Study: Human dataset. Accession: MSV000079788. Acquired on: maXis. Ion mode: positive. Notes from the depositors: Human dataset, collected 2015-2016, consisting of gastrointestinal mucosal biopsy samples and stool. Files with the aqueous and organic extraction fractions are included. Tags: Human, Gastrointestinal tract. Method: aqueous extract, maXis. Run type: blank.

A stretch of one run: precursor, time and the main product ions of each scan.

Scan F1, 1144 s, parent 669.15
```text
moz 117.10 ab 7
moz 133.09 ab 9
moz 141.17 ab 10
moz 144.09 ab 5
moz 147.11 ab 5
moz 173.11 ab 4
moz 177.12 ab 8
moz 191.14 ab 5
moz 199.11 ab 6
moz 257.26 ab 4
moz 279.22 ab 6
moz 312.32 ab 4
moz 387.26 ab 4
moz 389.28 ab 5
moz 395.34 ab 5
moz 622.07 ab 5
moz 649.48 ab 4
moz 668.82 ab 100
moz 668.90 ab 6
moz 669.02 ab 9
moz 669.15 ab 88
moz 669.49 ab 64
```

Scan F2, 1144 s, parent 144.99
```text
moz 46.47 ab 3
moz 55.31 ab 3
moz 58.67 ab 3
moz 62.63 ab 3
moz 63.83 ab 3
moz 77.62 ab 3
moz 78.09 ab 3
moz 94.20 ab 4
moz 94.75 ab 3
moz 96.86 ab 3
moz 103.96 ab 91
moz 104.96 ab 4
moz 105.96 ab 28
moz 112.54 ab 4
moz 118.61 ab 3
moz 121.97 ab 95
moz 122.98 ab 6
moz 123.91 ab 3
moz 123.97 ab 61
moz 131.97 ab 100
moz 132.97 ab 11
moz 133.97 ab 32
```

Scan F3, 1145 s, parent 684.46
```text
moz 117.09 ab 4
moz 133.08 ab 7
moz 141.16 ab 4
moz 175.13 ab 3
moz 177.11 ab 5
moz 185.15 ab 4
moz 188.09 ab 2
moz 199.09 ab 2
moz 215.19 ab 3
moz 221.16 ab 3
moz 331.21 ab 3
moz 639.41 ab 4
moz 639.74 ab 2
moz 640.08 ab 2
moz 663.45 ab 3
moz 679.45 ab 3
moz 681.44 ab 2
moz 682.46 ab 6
moz 682.78 ab 5
moz 684.11 ab 11
moz 684.46 ab 100
moz 684.77 ab 3
```

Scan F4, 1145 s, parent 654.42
```text
moz 117.09 ab 8
moz 133.08 ab 13
moz 141.16 ab 12
moz 144.07 ab 7
moz 177.11 ab 10
moz 191.12 ab 5
moz 205.14 ab 6
moz 215.19 ab 4
moz 250.18 ab 5
moz 257.19 ab 5
moz 294.21 ab 6
moz 317.19 ab 7
moz 330.24 ab 4
moz 331.20 ab 5
moz 389.24 ab 6
moz 403.22 ab 6
moz 621.40 ab 6
moz 651.43 ab 7
moz 654.09 ab 95
moz 654.42 ab 100
moz 654.55 ab 5
moz 654.76 ab 75
```

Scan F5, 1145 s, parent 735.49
```text
moz 133.08 ab 4
moz 141.16 ab 2
moz 146.09 ab 2
moz 157.15 ab 2
moz 166.09 ab 3
moz 177.11 ab 3
moz 191.12 ab 2
moz 205.14 ab 2
moz 232.13 ab 2
moz 687.79 ab 2
moz 688.11 ab 3
moz 688.45 ab 2
moz 692.78 ab 3
moz 731.82 ab 3
moz 732.14 ab 9
moz 732.47 ab 23
moz 732.80 ab 11
moz 733.14 ab 8
moz 733.52 ab 7
moz 733.81 ab 2
moz 735.15 ab 2
moz 735.49 ab 100
```

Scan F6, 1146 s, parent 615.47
```text
moz 117.09 ab 3
moz 124.08 ab 2
moz 133.08 ab 2
moz 141.16 ab 2
moz 147.10 ab 2
moz 166.09 ab 2
moz 177.11 ab 4
moz 191.12 ab 2
moz 199.09 ab 2
moz 205.15 ab 2
moz 243.23 ab 2
moz 431.26 ab 2
moz 611.41 ab 3
moz 611.92 ab 10
moz 612.42 ab 11
moz 612.92 ab 8
moz 613.42 ab 5
moz 613.50 ab 3
moz 613.63 ab 2
moz 615.40 ab 10
moz 615.47 ab 100
moz 615.74 ab 4
```

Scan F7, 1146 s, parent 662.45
```text
moz 117.09 ab 2
moz 144.08 ab 2
moz 175.13 ab 3
moz 177.11 ab 5
moz 199.20 ab 3
moz 215.20 ab 2
moz 229.21 ab 2
moz 303.17 ab 2
moz 311.29 ab 2
moz 373.21 ab 2
moz 535.30 ab 2
moz 639.41 ab 3
moz 639.75 ab 2
moz 640.08 ab 3
moz 659.09 ab 3
moz 659.43 ab 6
moz 659.49 ab 21
moz 659.75 ab 2
moz 660.50 ab 17
moz 660.91 ab 2
moz 662.45 ab 100
moz 662.77 ab 2
```

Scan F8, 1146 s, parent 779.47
```text
moz 103.07 ab 2
moz 117.08 ab 3
moz 133.08 ab 3
moz 141.15 ab 4
moz 175.12 ab 3
moz 177.10 ab 3
moz 191.11 ab 2
moz 199.08 ab 4
moz 235.14 ab 2
moz 250.16 ab 2
moz 286.19 ab 4
moz 303.16 ab 2
moz 315.27 ab 2
moz 375.20 ab 2
moz 417.21 ab 3
moz 713.93 ab 3
moz 732.10 ab 3
moz 736.76 ab 3
moz 737.44 ab 4
moz 776.54 ab 2
moz 777.50 ab 5
moz 779.47 ab 100
```

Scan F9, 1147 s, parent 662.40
```text
moz 117.08 ab 3
moz 133.08 ab 2
moz 158.95 ab 2
moz 161.11 ab 2
moz 177.10 ab 2
moz 199.19 ab 2
moz 233.15 ab 3
moz 331.18 ab 2
moz 337.22 ab 2
moz 387.21 ab 2
moz 614.69 ab 2
moz 615.36 ab 2
moz 621.36 ab 2
moz 639.37 ab 3
moz 639.70 ab 3
moz 640.04 ab 2
moz 658.72 ab 3
moz 659.45 ab 10
moz 660.46 ab 6
moz 662.40 ab 100
moz 662.63 ab 2
moz 662.73 ab 7
```

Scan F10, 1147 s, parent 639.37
```text
moz 117.08 ab 11
moz 141.15 ab 11
moz 147.09 ab 4
moz 158.08 ab 3
moz 161.10 ab 3
moz 166.08 ab 4
moz 175.05 ab 4
moz 177.10 ab 7
moz 185.14 ab 7
moz 191.12 ab 3
moz 243.21 ab 3
moz 272.18 ab 4
moz 283.24 ab 5
moz 331.19 ab 4
moz 375.20 ab 4
moz 563.33 ab 3
moz 621.37 ab 5
moz 639.04 ab 5
moz 639.11 ab 4
moz 639.37 ab 92
moz 639.61 ab 4
moz 639.71 ab 100
```

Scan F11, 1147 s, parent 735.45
```text
moz 103.07 ab 3
moz 117.08 ab 4
moz 133.07 ab 4
moz 141.15 ab 4
moz 144.07 ab 4
moz 166.08 ab 4
moz 177.10 ab 7
moz 199.08 ab 5
moz 199.19 ab 3
moz 317.17 ab 4
moz 401.21 ab 3
moz 688.07 ab 7
moz 688.40 ab 5
moz 732.09 ab 5
moz 732.42 ab 10
moz 732.76 ab 12
moz 733.10 ab 6
moz 733.48 ab 7
moz 733.90 ab 4
moz 735.45 ab 100
moz 735.55 ab 3
moz 735.78 ab 6
```

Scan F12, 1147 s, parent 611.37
```text
moz 102.06 ab 2
moz 117.08 ab 2
moz 118.08 ab 2
moz 124.07 ab 2
moz 133.08 ab 6
moz 144.06 ab 3
moz 146.08 ab 2
moz 166.08 ab 5
moz 171.16 ab 3
moz 177.10 ab 2
moz 183.09 ab 2
moz 229.20 ab 3
moz 283.24 ab 3
moz 387.21 ab 2
moz 590.68 ab 2
moz 609.36 ab 11
moz 609.46 ab 3
moz 609.70 ab 3
moz 611.03 ab 5
moz 611.37 ab 100
moz 611.47 ab 5
moz 611.64 ab 2
```

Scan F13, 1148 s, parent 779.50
```text
moz 117.09 ab 5
moz 124.58 ab 3
moz 133.08 ab 7
moz 141.16 ab 4
moz 166.08 ab 3
moz 175.12 ab 5
moz 177.11 ab 4
moz 199.08 ab 3
moz 199.20 ab 6
moz 250.17 ab 4
moz 250.67 ab 3
moz 257.24 ab 3
moz 259.21 ab 4
moz 272.19 ab 4
moz 447.24 ab 3
moz 713.46 ab 5
moz 713.95 ab 6
moz 736.78 ab 5
moz 737.11 ab 7
moz 737.46 ab 3
moz 779.50 ab 100
moz 779.82 ab 6
```

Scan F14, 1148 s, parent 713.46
```text
moz 102.07 ab 3
moz 103.07 ab 3
moz 117.08 ab 3
moz 133.08 ab 4
moz 139.03 ab 2
moz 144.07 ab 3
moz 171.17 ab 2
moz 177.10 ab 2
moz 199.08 ab 2
moz 199.20 ab 3
moz 201.18 ab 2
moz 229.21 ab 2
moz 257.23 ab 2
moz 445.26 ab 3
moz 669.07 ab 3
moz 688.09 ab 3
moz 689.09 ab 2
moz 711.47 ab 5
moz 711.61 ab 2
moz 713.11 ab 2
moz 713.46 ab 100
moz 713.56 ab 3
```

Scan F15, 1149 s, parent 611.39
```text
moz 103.07 ab 2
moz 117.09 ab 3
moz 133.08 ab 8
moz 141.16 ab 3
moz 147.09 ab 3
moz 151.08 ab 2
moz 188.09 ab 2
moz 199.08 ab 2
moz 205.13 ab 2
moz 283.25 ab 3
moz 301.15 ab 2
moz 317.19 ab 2
moz 331.21 ab 3
moz 347.19 ab 2
moz 389.20 ab 2
moz 609.39 ab 4
moz 609.47 ab 3
moz 609.71 ab 4
moz 611.04 ab 5
moz 611.39 ab 100
moz 611.49 ab 8
moz 611.71 ab 3
```

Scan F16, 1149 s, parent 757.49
```text
moz 117.09 ab 6
moz 133.08 ab 5
moz 141.16 ab 4
moz 177.10 ab 7
moz 182.19 ab 3
moz 192.12 ab 3
moz 199.08 ab 4
moz 199.20 ab 5
moz 221.12 ab 3
moz 243.17 ab 2
moz 303.17 ab 2
moz 445.25 ab 3
moz 579.31 ab 2
moz 691.95 ab 3
moz 703.10 ab 2
moz 736.78 ab 3
moz 737.12 ab 2
moz 737.47 ab 3
moz 755.48 ab 6
moz 755.81 ab 4
moz 757.13 ab 2
moz 757.48 ab 100
```

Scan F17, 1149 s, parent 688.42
```text
moz 117.09 ab 9
moz 133.08 ab 6
moz 141.16 ab 11
moz 161.11 ab 5
moz 177.11 ab 5
moz 188.09 ab 5
moz 199.20 ab 5
moz 221.13 ab 5
moz 235.17 ab 4
moz 279.20 ab 7
moz 373.20 ab 5
moz 389.24 ab 5
moz 503.29 ab 5
moz 679.43 ab 7
moz 684.44 ab 8
moz 684.94 ab 30
moz 685.44 ab 43
moz 685.95 ab 17
moz 686.45 ab 9
moz 688.09 ab 74
moz 688.42 ab 100
moz 688.76 ab 57
```

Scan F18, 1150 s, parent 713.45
```text
moz 117.09 ab 4
moz 133.08 ab 3
moz 146.08 ab 4
moz 177.10 ab 6
moz 191.11 ab 2
moz 199.08 ab 3
moz 215.19 ab 2
moz 221.66 ab 2
moz 235.17 ab 2
moz 250.17 ab 2
moz 317.17 ab 3
moz 453.32 ab 2
moz 688.08 ab 2
moz 688.41 ab 4
moz 688.75 ab 3
moz 711.11 ab 2
moz 711.46 ab 4
moz 711.54 ab 2
moz 713.09 ab 2
moz 713.45 ab 100
moz 713.55 ab 3
moz 713.66 ab 2
```

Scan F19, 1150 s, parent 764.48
```text
moz 103.07 ab 5
moz 117.08 ab 3
moz 133.08 ab 4
moz 141.15 ab 4
moz 157.15 ab 3
moz 177.10 ab 3
moz 199.08 ab 4
moz 199.19 ab 4
moz 200.20 ab 3
moz 213.10 ab 3
moz 259.21 ab 3
moz 343.19 ab 3
moz 447.23 ab 3
moz 459.26 ab 3
moz 692.94 ab 3
moz 717.09 ab 3
moz 722.11 ab 3
moz 722.43 ab 3
moz 761.53 ab 11
moz 762.52 ab 6
moz 764.48 ab 100
moz 764.80 ab 5
```

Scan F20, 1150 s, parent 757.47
```text
moz 117.08 ab 3
moz 133.08 ab 4
moz 141.16 ab 8
moz 157.15 ab 3
moz 177.10 ab 4
moz 191.11 ab 3
moz 233.16 ab 2
moz 243.17 ab 2
moz 250.17 ab 5
moz 257.23 ab 2
moz 303.16 ab 2
moz 331.19 ab 3
moz 521.26 ab 3
moz 691.44 ab 3
moz 691.93 ab 3
moz 736.78 ab 3
moz 737.11 ab 3
moz 737.45 ab 3
moz 755.46 ab 5
moz 755.80 ab 3
moz 757.11 ab 6
moz 757.47 ab 100
```

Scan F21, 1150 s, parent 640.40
```text
moz 117.08 ab 3
moz 133.08 ab 4
moz 141.16 ab 3
moz 147.09 ab 2
moz 166.08 ab 2
moz 167.05 ab 2
moz 168.60 ab 2
moz 177.10 ab 3
moz 185.14 ab 3
moz 191.12 ab 2
moz 199.08 ab 3
moz 257.23 ab 2
moz 311.28 ab 4
moz 317.18 ab 3
moz 331.19 ab 2
moz 595.36 ab 3
moz 595.70 ab 2
moz 621.38 ab 3
moz 638.40 ab 2
moz 640.06 ab 9
moz 640.40 ab 100
moz 640.48 ab 5
```

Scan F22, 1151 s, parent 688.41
```text
moz 117.08 ab 11
moz 175.12 ab 7
moz 177.10 ab 12
moz 199.08 ab 9
moz 199.20 ab 12
moz 237.16 ab 9
moz 243.22 ab 7
moz 257.23 ab 7
moz 301.19 ab 9
moz 308.21 ab 9
moz 389.23 ab 8
moz 431.23 ab 9
moz 439.31 ab 8
moz 684.43 ab 10
moz 684.93 ab 44
moz 685.43 ab 48
moz 685.94 ab 21
moz 686.43 ab 12
moz 688.08 ab 90
moz 688.42 ab 100
moz 688.75 ab 97
moz 688.81 ab 9
```

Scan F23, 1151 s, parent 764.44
```text
moz 102.06 ab 3
moz 117.08 ab 4
moz 141.15 ab 4
moz 151.07 ab 3
moz 171.16 ab 3
moz 177.09 ab 4
moz 199.07 ab 4
moz 215.18 ab 5
moz 227.10 ab 3
moz 235.13 ab 4
moz 250.15 ab 3
moz 257.22 ab 3
moz 283.23 ab 3
moz 301.19 ab 3
moz 359.87 ab 3
moz 722.73 ab 3
moz 748.42 ab 3
moz 761.49 ab 10
moz 762.08 ab 3
moz 762.49 ab 10
moz 764.44 ab 100
moz 764.75 ab 4
```

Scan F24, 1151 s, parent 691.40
```text
moz 117.08 ab 3
moz 133.07 ab 8
moz 144.06 ab 3
moz 166.07 ab 2
moz 175.12 ab 2
moz 177.09 ab 5
moz 188.08 ab 2
moz 199.18 ab 3
moz 221.14 ab 4
moz 229.19 ab 3
moz 236.64 ab 2
moz 307.07 ab 3
moz 644.02 ab 3
moz 679.37 ab 3
moz 688.04 ab 10
moz 688.38 ab 20
moz 688.71 ab 12
moz 689.05 ab 11
moz 689.38 ab 3
moz 689.45 ab 6
moz 691.30 ab 2
moz 691.40 ab 100
```

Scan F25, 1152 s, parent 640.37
```text
moz 103.07 ab 4
moz 117.08 ab 3
moz 133.07 ab 6
moz 171.15 ab 3
moz 175.11 ab 3
moz 177.09 ab 5
moz 185.13 ab 2
moz 199.07 ab 3
moz 214.13 ab 3
moz 233.15 ab 3
moz 247.02 ab 3
moz 265.16 ab 2
moz 287.17 ab 2
moz 375.15 ab 3
moz 389.21 ab 3
moz 467.25 ab 2
moz 563.31 ab 2
moz 595.68 ab 3
moz 637.35 ab 3
moz 640.02 ab 7
moz 640.37 ab 100
moz 640.68 ab 2
```

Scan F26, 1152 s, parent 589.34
```text
moz 124.07 ab 2
moz 133.07 ab 2
moz 147.08 ab 2
moz 175.11 ab 2
moz 177.09 ab 2
moz 182.09 ab 2
moz 188.99 ab 2
moz 211.06 ab 2
moz 233.14 ab 2
moz 359.15 ab 2
moz 375.16 ab 3
moz 389.21 ab 2
moz 446.64 ab 2
moz 533.27 ab 2
moz 563.32 ab 2
moz 565.34 ab 3
moz 585.65 ab 3
moz 586.33 ab 3
moz 587.38 ab 10
moz 589.34 ab 100
moz 589.43 ab 2
moz 589.55 ab 2
```

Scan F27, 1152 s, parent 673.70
```text
moz 117.08 ab 5
moz 133.07 ab 10
moz 161.10 ab 7
moz 177.09 ab 19
moz 199.07 ab 8
moz 199.18 ab 6
moz 213.08 ab 5
moz 250.16 ab 7
moz 257.22 ab 6
moz 331.17 ab 6
moz 447.24 ab 5
moz 475.23 ab 7
moz 621.35 ab 6
moz 640.87 ab 6
moz 670.39 ab 9
moz 670.89 ab 9
moz 671.43 ab 8
moz 673.37 ab 80
moz 673.44 ab 100
moz 673.70 ab 86
moz 673.91 ab 6
moz 674.04 ab 58
```

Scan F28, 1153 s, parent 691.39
```text
moz 117.08 ab 3
moz 133.07 ab 3
moz 141.15 ab 4
moz 148.09 ab 2
moz 175.11 ab 3
moz 177.09 ab 3
moz 199.18 ab 3
moz 213.08 ab 3
moz 218.07 ab 2
moz 243.20 ab 2
moz 265.15 ab 2
moz 294.17 ab 2
moz 322.16 ab 3
moz 387.19 ab 3
moz 475.22 ab 3
moz 679.37 ab 3
moz 688.03 ab 10
moz 688.37 ab 11
moz 688.70 ab 7
moz 689.04 ab 5
moz 689.44 ab 3
moz 691.39 ab 100
```

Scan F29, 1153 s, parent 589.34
```text
moz 103.06 ab 3
moz 117.08 ab 5
moz 133.07 ab 7
moz 139.02 ab 5
moz 175.04 ab 3
moz 177.09 ab 7
moz 188.99 ab 4
moz 199.07 ab 6
moz 243.09 ab 3
moz 247.03 ab 4
moz 257.22 ab 3
moz 304.14 ab 3
moz 359.17 ab 4
moz 373.17 ab 3
moz 375.14 ab 3
moz 485.29 ab 3
moz 585.98 ab 5
moz 586.65 ab 3
moz 587.38 ab 14
moz 589.34 ab 100
moz 589.42 ab 4
moz 589.66 ab 4
```

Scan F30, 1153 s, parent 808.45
```text
moz 117.08 ab 5
moz 133.07 ab 3
moz 141.15 ab 5
moz 166.07 ab 4
moz 177.09 ab 7
moz 199.18 ab 5
moz 250.65 ab 5
moz 257.16 ab 3
moz 272.17 ab 5
moz 286.67 ab 4
moz 317.16 ab 5
moz 347.16 ab 4
moz 565.27 ab 4
moz 679.38 ab 4
moz 742.42 ab 3
moz 795.43 ab 6
moz 804.78 ab 7
moz 805.12 ab 4
moz 805.50 ab 12
moz 805.76 ab 4
moz 806.50 ab 10
moz 808.45 ab 100
```

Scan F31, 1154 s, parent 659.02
```text
moz 117.08 ab 10
moz 133.07 ab 18
moz 141.14 ab 11
moz 144.06 ab 5
moz 177.09 ab 9
moz 191.11 ab 7
moz 199.18 ab 8
moz 215.17 ab 5
moz 218.06 ab 6
moz 221.11 ab 6
moz 317.16 ab 6
moz 323.20 ab 5
moz 331.17 ab 6
moz 387.19 ab 5
moz 417.19 ab 6
moz 621.34 ab 9
moz 656.37 ab 5
moz 657.36 ab 7
moz 657.40 ab 6
moz 658.69 ab 70
moz 659.02 ab 100
moz 659.36 ab 62
```

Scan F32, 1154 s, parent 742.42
```text
moz 103.06 ab 5
moz 117.08 ab 4
moz 133.07 ab 10
moz 141.15 ab 6
moz 161.10 ab 3
moz 177.09 ab 5
moz 191.10 ab 3
moz 235.15 ab 3
moz 243.20 ab 3
moz 257.22 ab 4
moz 272.16 ab 3
moz 279.17 ab 3
moz 331.17 ab 4
moz 431.21 ab 3
moz 621.35 ab 3
moz 717.39 ab 4
moz 740.44 ab 5
moz 740.74 ab 3
moz 742.06 ab 5
moz 742.18 ab 3
moz 742.42 ab 100
moz 742.74 ab 3
```

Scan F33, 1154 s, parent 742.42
```text
moz 117.08 ab 3
moz 141.15 ab 5
moz 147.08 ab 2
moz 175.11 ab 2
moz 177.09 ab 4
moz 191.00 ab 3
moz 213.08 ab 4
moz 228.14 ab 4
moz 250.15 ab 2
moz 257.16 ab 3
moz 273.20 ab 2
moz 303.14 ab 2
moz 331.17 ab 2
moz 345.18 ab 2
moz 389.20 ab 2
moz 433.19 ab 3
moz 445.22 ab 2
moz 740.44 ab 5
moz 740.72 ab 3
moz 742.07 ab 9
moz 742.42 ab 100
moz 742.73 ab 3
```

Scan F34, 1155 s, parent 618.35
```text
moz 133.07 ab 6
moz 177.09 ab 7
moz 204.95 ab 5
moz 289.91 ab 5
moz 290.89 ab 8
moz 331.91 ab 6
moz 333.90 ab 5
moz 351.98 ab 6
moz 354.89 ab 5
moz 371.93 ab 5
moz 393.92 ab 13
moz 413.92 ab 14
moz 415.92 ab 6
moz 431.21 ab 6
moz 455.93 ab 9
moz 457.92 ab 11
moz 475.93 ab 13
moz 477.93 ab 24
moz 539.94 ab 66
moz 557.94 ab 23
moz 615.40 ab 5
moz 618.35 ab 100
```

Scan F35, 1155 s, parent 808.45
```text
moz 117.08 ab 4
moz 133.07 ab 5
moz 141.14 ab 6
moz 177.09 ab 7
moz 199.07 ab 5
moz 213.08 ab 3
moz 250.15 ab 4
moz 251.15 ab 4
moz 257.22 ab 4
moz 359.15 ab 3
moz 375.18 ab 6
moz 389.16 ab 4
moz 431.20 ab 4
moz 447.24 ab 4
moz 739.40 ab 3
moz 742.41 ab 4
moz 743.42 ab 4
moz 805.09 ab 12
moz 805.50 ab 8
moz 806.50 ab 8
moz 808.45 ab 100
moz 808.61 ab 4
```

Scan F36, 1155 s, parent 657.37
```text
moz 117.08 ab 65
moz 133.07 ab 57
moz 141.14 ab 100
moz 173.07 ab 60
moz 177.09 ab 68
moz 199.07 ab 49
moz 210.06 ab 50
moz 243.20 ab 62
moz 250.15 ab 42
moz 273.13 ab 40
moz 286.18 ab 41
moz 417.19 ab 46
moz 424.19 ab 39
moz 621.35 ab 53
moz 634.34 ab 43
moz 654.03 ab 42
moz 654.37 ab 78
moz 654.68 ab 69
moz 654.89 ab 43
moz 655.45 ab 50
moz 657.35 ab 48
moz 657.41 ab 41
```

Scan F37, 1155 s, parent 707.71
```text
moz 102.05 ab 8
moz 133.07 ab 27
moz 141.15 ab 10
moz 155.08 ab 8
moz 161.10 ab 8
moz 165.08 ab 8
moz 177.09 ab 16
moz 199.07 ab 12
moz 205.12 ab 7
moz 243.20 ab 8
moz 285.13 ab 8
moz 287.16 ab 8
moz 309.18 ab 8
moz 317.15 ab 12
moz 331.17 ab 8
moz 375.19 ab 8
moz 679.37 ab 9
moz 705.40 ab 13
moz 705.90 ab 11
moz 707.38 ab 100
moz 707.71 ab 67
moz 708.04 ab 68
```

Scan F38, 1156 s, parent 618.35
```text
moz 103.06 ab 4
moz 133.07 ab 5
moz 141.15 ab 5
moz 191.11 ab 4
moz 290.89 ab 7
moz 329.92 ab 6
moz 331.91 ab 8
moz 333.91 ab 4
moz 351.91 ab 10
moz 353.91 ab 6
moz 354.90 ab 5
moz 391.92 ab 7
moz 393.92 ab 19
moz 395.91 ab 11
moz 413.92 ab 10
moz 415.92 ab 11
moz 455.93 ab 14
moz 475.93 ab 11
moz 477.93 ab 29
moz 539.94 ab 74
moz 557.94 ab 19
moz 618.35 ab 100
```

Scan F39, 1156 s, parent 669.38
```text
moz 133.07 ab 3
moz 147.08 ab 3
moz 173.05 ab 3
moz 177.09 ab 5
moz 188.08 ab 4
moz 199.18 ab 3
moz 227.10 ab 3
moz 242.66 ab 3
moz 243.20 ab 5
moz 257.22 ab 3
moz 311.25 ab 4
moz 312.26 ab 4
moz 331.17 ab 4
moz 540.27 ab 4
moz 599.31 ab 3
moz 621.95 ab 20
moz 622.95 ab 3
moz 667.38 ab 4
moz 667.70 ab 4
moz 669.03 ab 5
moz 669.38 ab 100
moz 669.48 ab 3
```

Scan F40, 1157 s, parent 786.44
```text
moz 103.06 ab 5
moz 113.12 ab 4
moz 124.57 ab 4
moz 133.07 ab 6
moz 141.15 ab 7
moz 177.09 ab 5
moz 199.18 ab 6
moz 202.09 ab 5
moz 215.18 ab 4
moz 250.15 ab 5
moz 265.15 ab 4
moz 272.16 ab 4
moz 294.17 ab 4
moz 317.15 ab 5
moz 331.18 ab 4
moz 331.69 ab 4
moz 375.19 ab 5
moz 447.19 ab 6
moz 679.38 ab 5
moz 784.46 ab 5
moz 786.08 ab 13
moz 786.44 ab 100
```

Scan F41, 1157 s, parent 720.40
```text
moz 117.08 ab 8
moz 133.07 ab 12
moz 141.15 ab 13
moz 147.08 ab 7
moz 173.08 ab 8
moz 177.09 ab 14
moz 188.05 ab 12
moz 190.10 ab 6
moz 199.07 ab 12
moz 199.18 ab 8
moz 215.17 ab 7
moz 233.14 ab 7
moz 271.17 ab 7
moz 294.18 ab 6
moz 505.27 ab 6
moz 533.29 ab 6
moz 563.29 ab 7
moz 717.45 ab 7
moz 717.72 ab 7
moz 718.06 ab 6
moz 718.44 ab 7
moz 720.41 ab 100
```

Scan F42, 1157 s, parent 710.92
```text
moz 103.06 ab 27
moz 117.07 ab 37
moz 133.07 ab 32
moz 141.15 ab 34
moz 173.07 ab 28
moz 175.11 ab 39
moz 177.09 ab 57
moz 199.18 ab 27
moz 204.07 ab 31
moz 228.14 ab 33
moz 257.16 ab 25
moz 257.22 ab 25
moz 287.16 ab 26
moz 316.18 ab 45
moz 317.15 ab 31
moz 431.20 ab 25
moz 679.38 ab 36
moz 707.38 ab 81
moz 707.71 ab 79
moz 708.05 ab 100
moz 708.38 ab 54
moz 708.72 ab 29
```

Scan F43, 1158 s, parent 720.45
```text
moz 117.08 ab 6
moz 124.07 ab 5
moz 133.08 ab 5
moz 141.15 ab 5
moz 147.09 ab 6
moz 175.12 ab 5
moz 199.08 ab 5
moz 207.02 ab 4
moz 210.10 ab 5
moz 228.15 ab 4
moz 243.21 ab 5
moz 251.05 ab 4
moz 279.69 ab 5
moz 303.16 ab 7
moz 445.24 ab 4
moz 713.38 ab 5
moz 717.43 ab 7
moz 717.48 ab 5
moz 720.13 ab 4
moz 720.45 ab 100
moz 720.62 ab 4
moz 720.76 ab 4
```

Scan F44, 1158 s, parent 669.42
```text
moz 133.08 ab 8
moz 147.09 ab 8
moz 166.05 ab 5
moz 177.10 ab 8
moz 188.09 ab 5
moz 191.11 ab 6
moz 257.23 ab 5
moz 311.27 ab 6
moz 317.17 ab 4
moz 347.19 ab 6
moz 359.18 ab 5
moz 431.24 ab 5
moz 511.26 ab 5
moz 621.98 ab 23
moz 622.99 ab 7
moz 644.03 ab 7
moz 655.02 ab 5
moz 667.40 ab 7
moz 667.47 ab 4
moz 667.73 ab 5
moz 669.42 ab 100
moz 669.51 ab 7
```

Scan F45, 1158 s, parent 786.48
```text
moz 103.07 ab 7
moz 129.08 ab 5
moz 133.08 ab 9
moz 141.15 ab 6
moz 143.10 ab 6
moz 177.10 ab 11
moz 186.09 ab 5
moz 199.08 ab 5
moz 199.19 ab 6
moz 233.15 ab 5
moz 235.13 ab 5
moz 257.17 ab 5
moz 272.18 ab 5
moz 301.19 ab 6
moz 317.18 ab 5
moz 345.19 ab 6
moz 521.25 ab 9
moz 679.42 ab 7
moz 737.45 ab 5
moz 738.45 ab 6
moz 786.12 ab 8
moz 786.48 ab 100
```

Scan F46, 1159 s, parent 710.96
```text
moz 117.08 ab 79
moz 133.08 ab 100
moz 141.15 ab 81
moz 166.58 ab 36
moz 185.18 ab 34
moz 199.19 ab 38
moz 205.12 ab 31
moz 245.12 ab 39
moz 248.63 ab 34
moz 271.18 ab 33
moz 272.18 ab 42
moz 294.19 ab 32
moz 305.09 ab 31
moz 403.19 ab 40
moz 485.32 ab 33
moz 679.42 ab 31
moz 680.40 ab 36
moz 707.41 ab 68
moz 707.75 ab 72
moz 708.09 ab 79
moz 708.42 ab 77
moz 708.75 ab 36
```

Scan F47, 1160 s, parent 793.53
```text
moz 117.09 ab 5
moz 133.08 ab 9
moz 141.16 ab 5
moz 142.09 ab 6
moz 157.16 ab 6
moz 171.17 ab 7
moz 177.11 ab 6
moz 199.20 ab 9
moz 200.22 ab 4
moz 213.11 ab 5
moz 257.24 ab 5
moz 265.16 ab 4
moz 317.19 ab 4
moz 331.20 ab 4
moz 347.90 ab 4
moz 487.31 ab 5
moz 552.82 ab 4
moz 758.07 ab 4
moz 790.50 ab 5
moz 791.17 ab 6
moz 791.57 ab 8
moz 793.53 ab 100
```

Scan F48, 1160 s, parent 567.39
```text
moz 92.55 ab 5
moz 117.09 ab 7
moz 124.08 ab 5
moz 133.08 ab 8
moz 143.56 ab 5
moz 148.97 ab 5
moz 199.21 ab 8
moz 229.22 ab 5
moz 232.10 ab 5
moz 270.13 ab 5
moz 284.16 ab 5
moz 331.21 ab 5
moz 387.23 ab 5
moz 403.22 ab 5
moz 431.25 ab 6
moz 457.63 ab 5
moz 521.16 ab 6
moz 530.36 ab 5
moz 565.36 ab 6
moz 567.39 ab 100
moz 567.48 ab 13
```

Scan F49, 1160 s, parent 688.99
```text
moz 117.09 ab 54
moz 133.08 ab 50
moz 141.16 ab 49
moz 175.13 ab 35
moz 177.11 ab 100
moz 199.20 ab 43
moz 211.08 ab 31
moz 221.13 ab 38
moz 243.23 ab 34
moz 265.18 ab 34
moz 303.17 ab 41
moz 308.22 ab 37
moz 329.19 ab 32
moz 331.20 ab 31
moz 361.21 ab 36
moz 371.24 ab 45
moz 431.27 ab 32
moz 621.41 ab 38
moz 644.42 ab 32
moz 655.42 ab 33
moz 687.45 ab 58
moz 688.77 ab 31
```

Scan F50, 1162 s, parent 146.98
```text
moz 48.25 ab 5
moz 66.85 ab 5
moz 97.84 ab 5
moz 101.12 ab 5
moz 101.53 ab 6
moz 103.95 ab 76
moz 104.96 ab 5
moz 105.95 ab 62
moz 106.95 ab 5
moz 110.21 ab 5
moz 112.95 ab 6
moz 113.96 ab 5
moz 121.97 ab 100
moz 122.97 ab 7
moz 123.96 ab 69
moz 124.97 ab 7
moz 125.73 ab 5
moz 128.84 ab 6
moz 131.96 ab 59
moz 132.96 ab 15
moz 133.96 ab 71
moz 134.96 ab 5
```

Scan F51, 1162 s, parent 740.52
```text
moz 117.09 ab 59
moz 133.08 ab 100
moz 171.17 ab 66
moz 177.11 ab 95
moz 191.13 ab 48
moz 199.10 ab 45
moz 219.16 ab 49
moz 229.22 ab 74
moz 234.60 ab 45
moz 293.21 ab 45
moz 295.18 ab 45
moz 323.22 ab 65
moz 331.20 ab 64
moz 415.26 ab 44
moz 417.24 ab 58
moz 445.27 ab 56
moz 539.46 ab 45
moz 580.33 ab 48
moz 721.47 ab 49
moz 736.47 ab 44
moz 736.82 ab 56
moz 737.51 ab 46
```

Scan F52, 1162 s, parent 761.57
```text
moz 118.09 ab 6
moz 133.09 ab 8
moz 144.07 ab 6
moz 144.08 ab 6
moz 161.12 ab 7
moz 175.13 ab 6
moz 191.13 ab 7
moz 199.21 ab 9
moz 213.11 ab 5
moz 243.23 ab 6
moz 272.20 ab 6
moz 279.20 ab 6
moz 294.21 ab 6
moz 316.22 ab 5
moz 387.24 ab 6
moz 411.30 ab 5
moz 540.01 ab 7
moz 593.34 ab 5
moz 719.92 ab 12
moz 737.94 ab 11
moz 739.92 ab 7
moz 761.57 ab 100
```

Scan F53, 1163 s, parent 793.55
```text
moz 131.09 ab 9
moz 141.16 ab 13
moz 177.11 ab 10
moz 181.78 ab 8
moz 199.20 ab 9
moz 244.86 ab 12
moz 257.20 ab 14
moz 257.25 ab 9
moz 279.21 ab 9
moz 389.25 ab 10
moz 405.25 ab 10
moz 504.72 ab 9
moz 540.02 ab 10
moz 551.41 ab 11
moz 652.57 ab 9
moz 716.95 ab 9
moz 729.95 ab 9
moz 790.86 ab 9
moz 791.18 ab 16
moz 791.59 ab 11
moz 793.55 ab 100
moz 793.75 ab 11
```

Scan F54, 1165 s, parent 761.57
```text
moz 124.74 ab 6
moz 141.16 ab 10
moz 147.10 ab 14
moz 149.13 ab 6
moz 177.11 ab 7
moz 228.17 ab 6
moz 235.18 ab 6
moz 243.24 ab 7
moz 272.20 ab 9
moz 374.21 ab 7
moz 408.35 ab 6
moz 431.26 ab 8
moz 439.75 ab 6
moz 677.95 ab 7
moz 719.92 ab 17
moz 721.91 ab 7
moz 737.93 ab 12
moz 738.92 ab 7
moz 739.94 ab 6
moz 759.55 ab 8
moz 759.58 ab 6
moz 761.57 ab 100
```

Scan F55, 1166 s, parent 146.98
```text
moz 55.71 ab 7
moz 58.18 ab 7
moz 59.94 ab 7
moz 60.92 ab 6
moz 65.80 ab 6
moz 92.94 ab 6
moz 93.45 ab 9
moz 94.00 ab 7
moz 103.96 ab 44
moz 104.96 ab 6
moz 105.95 ab 47
moz 108.08 ab 8
moz 121.83 ab 6
moz 121.97 ab 100
moz 122.10 ab 7
moz 122.97 ab 9
moz 123.79 ab 6
moz 123.91 ab 6
moz 123.96 ab 98
moz 131.96 ab 76
moz 133.96 ab 51
moz 135.00 ab 6
```

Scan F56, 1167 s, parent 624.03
```text
moz 269.94 ab 1
moz 289.94 ab 1
moz 331.96 ab 2
moz 351.96 ab 1
moz 393.97 ab 4
moz 413.98 ab 1
moz 415.97 ab 2
moz 455.99 ab 3
moz 475.99 ab 3
moz 477.99 ab 5
moz 540.00 ab 12
moz 541.01 ab 2
moz 558.02 ab 4
moz 622.03 ab 100
moz 624.03 ab 2
```

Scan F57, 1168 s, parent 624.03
```text
moz 287.94 ab 1
moz 289.94 ab 1
moz 331.95 ab 2
moz 351.96 ab 2
moz 393.97 ab 3
moz 413.98 ab 2
moz 415.97 ab 2
moz 455.98 ab 2
moz 475.99 ab 3
moz 477.99 ab 6
moz 540.00 ab 12
moz 541.01 ab 1
moz 558.02 ab 5
moz 622.03 ab 100
moz 624.03 ab 4
```

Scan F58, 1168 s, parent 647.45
```text
moz 102.07 ab 9
moz 103.07 ab 14
moz 124.08 ab 20
moz 124.58 ab 11
moz 133.09 ab 17
moz 158.09 ab 10
moz 173.58 ab 10
moz 177.11 ab 12
moz 187.78 ab 10
moz 190.09 ab 11
moz 215.17 ab 11
moz 222.62 ab 10
moz 243.23 ab 10
moz 247.04 ab 10
moz 312.26 ab 11
moz 331.21 ab 13
moz 431.26 ab 12
moz 516.18 ab 10
moz 519.33 ab 10
moz 609.35 ab 12
moz 645.48 ab 15
moz 647.45 ab 100
```

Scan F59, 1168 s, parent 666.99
```text
moz 117.09 ab 11
moz 133.09 ab 10
moz 141.16 ab 9
moz 177.11 ab 12
moz 188.61 ab 7
moz 240.09 ab 7
moz 240.48 ab 8
moz 250.19 ab 8
moz 309.28 ab 11
moz 330.80 ab 9
moz 403.23 ab 9
moz 415.20 ab 7
moz 495.46 ab 8
moz 524.34 ab 7
moz 540.01 ab 15
moz 622.03 ab 100
moz 623.03 ab 23
moz 624.28 ab 7
moz 663.77 ab 8
moz 664.11 ab 10
moz 664.47 ab 8
moz 664.57 ab 9
```

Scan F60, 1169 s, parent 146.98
```text
moz 56.24 ab 6
moz 57.83 ab 6
moz 67.50 ab 6
moz 90.45 ab 9
moz 100.95 ab 6
moz 103.96 ab 35
moz 104.96 ab 11
moz 105.95 ab 49
moz 106.96 ab 5
moz 107.88 ab 7
moz 108.04 ab 6
moz 111.46 ab 6
moz 113.96 ab 13
moz 115.29 ab 6
moz 120.46 ab 5
moz 121.97 ab 100
moz 122.97 ab 8
moz 123.96 ab 88
moz 130.96 ab 6
moz 131.96 ab 60
moz 132.96 ab 9
moz 133.96 ab 66
```

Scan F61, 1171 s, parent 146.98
```text
moz 57.57 ab 8
moz 59.24 ab 8
moz 65.77 ab 7
moz 70.99 ab 7
moz 80.14 ab 7
moz 96.65 ab 9
moz 97.97 ab 7
moz 102.82 ab 7
moz 103.96 ab 87
moz 104.96 ab 15
moz 105.49 ab 7
moz 105.95 ab 54
moz 107.06 ab 7
moz 120.84 ab 7
moz 121.97 ab 100
moz 123.39 ab 9
moz 123.96 ab 77
moz 130.97 ab 9
moz 131.96 ab 94
moz 133.96 ab 61
moz 134.96 ab 8
moz 146.98 ab 7
```

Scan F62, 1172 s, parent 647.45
```text
moz 140.08 ab 17
moz 144.97 ab 15
moz 167.56 ab 16
moz 173.07 ab 23
moz 177.11 ab 16
moz 181.56 ab 19
moz 187.77 ab 16
moz 191.10 ab 16
moz 206.14 ab 15
moz 206.47 ab 16
moz 224.63 ab 14
moz 239.13 ab 20
moz 282.95 ab 14
moz 303.17 ab 18
moz 308.14 ab 14
moz 332.14 ab 15
moz 387.24 ab 20
moz 389.20 ab 17
moz 419.36 ab 14
moz 483.36 ab 16
moz 645.49 ab 27
moz 647.45 ab 100
```

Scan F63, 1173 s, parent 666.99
```text
moz 81.98 ab 6
moz 102.06 ab 5
moz 133.08 ab 8
moz 141.16 ab 8
moz 149.06 ab 5
moz 158.09 ab 5
moz 168.11 ab 5
moz 177.11 ab 7
moz 205.14 ab 6
moz 214.66 ab 5
moz 415.97 ab 8
moz 464.62 ab 5
moz 477.99 ab 7
moz 496.27 ab 5
moz 531.82 ab 5
moz 541.00 ab 6
moz 564.38 ab 5
moz 622.02 ab 100
moz 623.03 ab 10
moz 663.44 ab 6
moz 663.77 ab 8
moz 665.45 ab 6
```
